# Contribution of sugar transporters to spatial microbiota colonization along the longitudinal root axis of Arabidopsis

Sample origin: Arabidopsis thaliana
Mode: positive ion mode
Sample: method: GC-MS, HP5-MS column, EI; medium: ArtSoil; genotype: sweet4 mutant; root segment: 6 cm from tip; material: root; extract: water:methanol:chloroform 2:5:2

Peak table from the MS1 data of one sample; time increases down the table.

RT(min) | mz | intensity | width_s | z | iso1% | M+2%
13.52 | 319.1 | 2.0e4 | 2 | 1 | 34 | 16
13.52 | 189.0 | 1.6e4 | 2 | - | - | -
13.52 | 191.1 | 1.2e4 | 3 | 1 | 24 | -
13.52 | 305.1 | 8.1e3 | 2 | - | - | -
13.52 | 393.2 | 7.8e3 | 2 | - | - | -
13.52 | 322.1 | 4.8e3 | 2 | 1 | 29 | 16
13.52 | 190.1 | 3.9e3 | 3 | - | - | -
13.52 | 331.1 | 3.4e3 | 2 | - | - | -
13.52 | 511.3 | 4.5e3 | 2 | - | - | -
13.52 | 266.0 | 4.2e3 | 1 | - | - | -
13.53 | 315.1 | 1.9e4 | 1 | 1 | 28 | -
13.53 | 101.0 | 1.6e4 | 4 | - | - | -
13.53 | 211.0 | 1.2e4 | 2 | - | - | -
13.53 | 225.0 | 3.6e3 | 2 | - | - | -
13.53 | 283.0 | 2.4e3 | 2 | - | - | -
13.53 | 445.2 | 1.5e4 | 1 | 1 | 30 | 20
13.53 | 370.1 | 1.3e4 | 1 | 1 | 27 | 17
13.53 | 256.0 | 7.9e3 | 1 | - | - | -
13.53 | 387.1 | 7.0e3 | 1 | 1 | 40 | -
13.53 | 341.1 | 6.3e3 | 3 | 1 | 36 | 24
13.53 | 328.1 | 5.2e3 | 1 | - | - | -
13.53 | 241.0 | 4.8e3 | 2 | - | - | -
13.53 | 373.1 | 4.6e3 | 2 | 1 | 38 | 20
13.53 | 314.1 | 3.8e3 | 2 | - | - | -
13.53 | 285.0 | 3.5e3 | 2 | 1 | 28 | -
13.53 | 389.1 | 3.3e3 | 2 | 1 | 39 | 20
13.55 | 276.1 | 4.8e3 | 2 | - | - | -
13.55 | 302.1 | 1.1e4 | 2 | - | - | -
13.55 | 392.2 | 9.2e3 | 2 | - | - | -
13.55 | 154.1 | 6.5e3 | 2 | - | - | -
13.55 | 89.0 | 6.4e3 | 4 | - | - | -
13.55 | 61.0 | 5.7e3 | 2 | - | - | -
13.55 | 303.1 | 5.0e3 | 4 | - | - | -
13.55 | 86.0 | 4.7e3 | 2 | - | - | -
13.55 | 85.0 | 3.8e3 | 3 | - | - | -
13.55 | 70.0 | 3.6e3 | 4 | - | - | -
13.55 | 90.0 | 2.9e3 | 2 | - | - | -
13.56 | 139.1 | 2.2e4 | 2 | - | - | -
13.56 | 204.1 | 2.2e4 | 2 | - | - | -
13.56 | 230.1 | 2.1e4 | 2 | - | - | -
13.56 | 130.0 | 2.0e4 | 3 | - | - | -
13.56 | 116.0 | 1.9e4 | 2 | - | - | -
13.56 | 362.2 | 1.9e4 | 2 | 1 | 29 | 16
13.56 | 115.0 | 1.8e4 | 2 | - | - | -
13.56 | 301.1 | 1.8e4 | 3 | - | - | -
13.56 | 188.1 | 1.5e4 | 2 | - | - | -
13.56 | 132.0 | 1.5e4 | 2 | - | - | -
13.56 | 72.1 | 1.4e4 | 2 | - | - | -
13.56 | 244.1 | 1.1e4 | 2 | - | - | -
13.56 | 228.1 | 1.0e4 | 2 | - | - | -
13.56 | 83.1 | 9.5e3 | 2 | - | - | -
13.56 | 140.0 | 8.4e3 | 2 | - | - | -
13.56 | 173.1 | 8.1e3 | 2 | - | - | -
13.56 | 113.0 | 8.0e3 | 3 | - | - | -
13.56 | 84.0 | 7.8e3 | 2 | - | - | -
13.56 | 172.0 | 7.7e3 | 2 | - | - | -
13.56 | 344.2 | 7.3e3 | 2 | - | - | -
13.56 | 112.0 | 7.1e3 | 2 | - | - | -
13.56 | 144.0 | 6.6e3 | 2 | - | - | -
13.56 | 159.0 | 6.5e3 | 2 | - | - | -
13.56 | 102.0 | 5.4e3 | 5 | - | - | -
13.56 | 202.1 | 5.0e3 | 2 | - | - | -
13.56 | 174.0 | 4.5e3 | 2 | - | - | -
13.56 | 98.0 | 3.8e3 | 2 | - | - | -
13.56 | 118.0 | 3.8e3 | 6 | - | - | -
13.56 | 167.0 | 3.7e3 | 2 | - | - | -
13.56 | 183.1 | 3.7e3 | 2 | - | - | -
13.56 | 214.1 | 3.5e3 | 2 | - | - | -
13.56 | 200.0 | 3.4e3 | 2 | - | - | -
13.56 | 153.0 | 3.0e3 | 2 | - | - | -
13.56 | 212.0 | 2.6e3 | 3 | - | - | -
13.56 | 273.1 | 1.8e4 | 2 | 1 | 30 | 14
13.56 | 142.0 | 1.7e4 | 2 | - | - | -
13.56 | 216.1 | 1.2e4 | 1 | - | - | -
13.56 | 146.1 | 1.2e4 | 3 | - | - | -
13.56 | 272.1 | 9.8e3 | 2 | - | - | -
13.56 | 258.1 | 9.0e3 | 2 | - | - | -
13.56 | 150.0 | 4.6e3 | 5 | - | - | -
13.56 | 213.0 | 3.3e3 | 2 | - | - | -
13.56 | 160.0 | 2.4e3 | 2 | - | - | -
13.56 | 231.1 | 8.2e3 | 2 | - | - | -
13.56 | 135.0 | 4.2e3 | 6 | - | - | -
13.56 | 119.0 | 3.9e3 | 3 | - | - | -
13.56 | 141.0 | 3.3e3 | 3 | - | - | -
13.57 | 291.1 | 6.2e3 | 2 | - | - | -
13.57 | 105.0 | 5.0e3 | 3 | - | - | -
13.57 | 99.0 | 3.8e3 | 3 | - | - | -
13.57 | 215.0 | 3.4e3 | 3 | - | - | -
13.57 | 175.0 | 2.8e3 | 3 | - | - | -
13.57 | 257.1 | 2.3e4 | 2 | - | - | -
13.57 | 143.0 | 8.6e3 | 2 | - | - | -
13.57 | 345.1 | 5.5e3 | 2 | - | - | -
13.57 | 163.0 | 5.0e3 | 2 | - | - | -
13.57 | 318.1 | 4.4e3 | 2 | - | - | -
13.57 | 177.0 | 3.2e3 | 2 | - | - | -
13.57 | 346.1 | 2.8e3 | 3 | - | - | -
13.57 | 81.0 | 2.7e3 | 3 | - | - | -
13.57 | 170.0 | 2.5e3 | 2 | - | - | -
13.57 | 169.0 | 1.0e4 | 2 | - | - | -
13.57 | 331.1 | 5.4e3 | 2 | - | - | -
